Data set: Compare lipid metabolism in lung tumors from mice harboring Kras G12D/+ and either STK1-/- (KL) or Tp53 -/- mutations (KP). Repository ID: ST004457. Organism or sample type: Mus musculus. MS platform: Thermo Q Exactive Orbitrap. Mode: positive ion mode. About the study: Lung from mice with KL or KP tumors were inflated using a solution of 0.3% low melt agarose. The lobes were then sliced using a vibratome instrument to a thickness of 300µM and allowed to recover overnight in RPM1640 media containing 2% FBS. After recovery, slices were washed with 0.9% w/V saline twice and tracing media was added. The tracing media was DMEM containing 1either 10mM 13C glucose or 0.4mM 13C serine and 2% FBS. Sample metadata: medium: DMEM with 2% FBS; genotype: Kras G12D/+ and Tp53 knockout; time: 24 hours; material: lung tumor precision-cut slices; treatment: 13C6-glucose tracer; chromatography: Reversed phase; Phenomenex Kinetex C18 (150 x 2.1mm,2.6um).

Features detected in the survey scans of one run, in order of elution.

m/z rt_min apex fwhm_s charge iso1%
646.612 14.46 1.3e6 9 1 50
829.756 14.46 7.5e5 5 1 40
690.603 14.47 4.7e6 6 1 49
693.613 14.47 1.6e6 7 1 37
823.737 14.47 1.6e6 7 - -
846.293 14.47 1.5e6 6 - -
827.749 14.47 6.3e5 5 - -
848.291 14.48 9.4e5 6 1 52
874.631 14.48 7.3e5 6 1 58
772.688 14.49 2.3e6 19 - -
673.576 14.49 1.1e6 6 1 33
872.702 14.50 1.9e6 22 - -
891.812 14.50 1.5e6 23 - -
977.757 14.50 1.4e6 24 1 72
690.636 14.50 1.2e6 6 1 55
897.731 14.50 8.4e5 15 - -
634.641 14.50 6.4e5 9 - -
892.677 14.50 6.4e5 11 - -
581.550 14.51 6.6e6 6 1 42
603.534 14.51 1.9e6 10 1 51
632.635 14.52 3.2e6 9 - -
919.749 14.52 1.6e6 28 - -
954.850 14.52 1.4e6 15 1 80
851.698 14.52 1.4e6 8 1 60
957.810 14.52 1.1e6 16 - -
945.713 14.52 9.9e5 7 1 38
648.594 14.53 3.8e6 6 1 48
656.664 14.53 1.3e6 5 1 41
733.558 14.53 8.2e5 20 - -
584.561 14.53 7.3e5 15 - -
672.626 14.54 4.7e6 6 1 49
633.638 14.54 2.1e6 9 - -
662.685 14.54 7.0e5 7 - -
878.664 14.55 6.2e5 6 1 66
854.659 14.56 1.9e6 10 1 57
660.614 14.56 8.5e5 28 - -
716.619 14.56 6.6e5 8 - -
629.550 14.57 6.6e6 6 1 43
651.533 14.57 1.6e6 6 1 53
921.756 14.57 8.1e5 14 - -
991.759 14.57 7.2e5 9 1 39
1531.395 14.57 6.6e5 6 1 121
694.671 14.57 6.1e6 6 1 54
897.708 14.57 2.3e6 15 - -
958.822 14.57 1.4e6 19 - -
855.730 14.57 1.4e6 8 - -
658.611 14.58 2.8e6 6 1 36
993.765 14.58 1.7e6 9 1 72
655.566 14.58 1.5e6 14 1 47
703.575 14.58 1.2e6 15 - -
953.759 14.58 1.2e6 15 - -
672.593 14.59 5.7e6 6 1 43
917.743 14.59 1.4e6 27 1 44
600.608 14.59 6.5e5 6 - -
886.859 14.59 6.2e5 16 - -
990.755 14.60 1.0e6 12 - -
631.566 14.61 2.8e6 18 1 50
959.824 14.61 1.3e6 15 - -
933.841 14.61 1.3e6 32 - -
667.606 14.61 9.3e5 11 - -
900.743 14.61 8.8e5 14 - -
920.751 14.63 2.0e6 15 - -
846.736 14.64 2.2e6 16 - -
919.716 14.64 2.1e6 16 - -
810.791 14.64 1.6e6 24 - -
947.880 14.64 1.4e6 23 1 60
875.713 14.64 1.1e6 11 - -
1397.950 14.64 8.3e5 9 - -
684.626 14.64 7.7e5 7 - -
893.859 14.64 1.0e6 37 - -
940.807 14.64 1.0e6 15 - -
928.796 14.64 9.3e5 6 - -
666.603 14.66 2.1e6 12 - -
923.722 14.66 1.4e6 9 1 53
669.613 14.66 1.1e6 12 - -
920.711 14.67 4.8e6 10 1 66
873.706 14.67 2.5e6 24 1 55
1499.411 14.67 1.9e6 15 - -
862.777 14.68 2.7e6 18 1 34
622.577 14.68 1.5e6 7 1 44
816.648 14.68 1.2e6 7 1 57
550.491 14.68 8.2e5 19 - -
957.785 14.68 7.0e5 27 - -
786.637 14.68 6.8e5 8 - -
634.576 14.68 6.8e5 13 - -
1502.408 14.69 1.4e6 13 - -
1414.976 14.69 1.1e6 9 1 104
720.665 14.70 5.5e6 24 - -
980.846 14.70 2.8e6 57 1 59
600.507 14.70 2.3e6 26 - -
811.795 14.70 1.0e6 20 - -
1398.952 14.70 7.2e5 10 - -
722.672 14.70 9.3e5 19 - -
674.609 14.70 8.2e5 6 1 61
832.679 14.70 8.0e5 7 - -
861.731 14.71 3.0e6 20 1 60
896.708 14.71 3.0e6 15 - -
911.747 14.71 1.1e6 17 - -
982.822 14.71 7.3e5 14 - -
835.798 14.71 6.3e5 15 - -
